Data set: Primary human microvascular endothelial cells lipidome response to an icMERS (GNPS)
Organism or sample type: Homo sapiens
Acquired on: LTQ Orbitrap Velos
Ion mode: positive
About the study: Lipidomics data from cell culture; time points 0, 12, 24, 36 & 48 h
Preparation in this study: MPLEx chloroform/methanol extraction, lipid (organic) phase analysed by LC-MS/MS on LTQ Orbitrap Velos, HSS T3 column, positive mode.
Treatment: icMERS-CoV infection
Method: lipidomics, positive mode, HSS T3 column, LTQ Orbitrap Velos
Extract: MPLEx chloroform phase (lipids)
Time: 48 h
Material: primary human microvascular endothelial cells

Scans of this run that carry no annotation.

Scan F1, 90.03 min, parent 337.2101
[227.080, 0.15]
[240.299, 0.18]
[253.077, 0.22]
[257.123, 0.11]
[263.263, 0.21]
[277.123, 0.43]
[291.178, 0.20]
[302.116, 0.15]
[319.282, 1.00]
[320.274, 0.65]

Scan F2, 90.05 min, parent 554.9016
[270.340, 0.04]
[298.304, 0.07]
[469.443, 0.07]
[470.509, 0.31]
[495.229, 0.04]
[497.420, 0.04]
[519.376, 0.08]
[536.620, 0.14]
[537.771, 1.00]
[538.573, 0.06]

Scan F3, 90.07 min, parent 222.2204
[99.090, 0.21]
[123.087, 0.19]
[159.016, 0.13]
[177.041, 0.17]
[181.128, 0.55]
[182.073, 0.96]
[204.005, 1.00]
[205.173, 0.82]
[207.013, 0.18]
[209.208, 0.17]

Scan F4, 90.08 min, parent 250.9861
[100.045, 0.01]
[114.910, 0.02]
[116.906, 0.02]
[131.086, 0.02]
[176.051, 0.03]
[205.120, 0.02]
[218.244, 0.02]
[223.976, 0.23]
[241.986, 0.72]
[250.987, 1.00]

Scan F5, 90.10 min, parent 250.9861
[149.170, 0.11]
[175.177, 0.17]
[176.062, 0.06]
[191.215, 0.22]
[194.177, 0.13]
[205.160, 0.15]
[209.216, 0.07]
[215.131, 0.09]
[233.246, 1.00]
[234.194, 0.10]
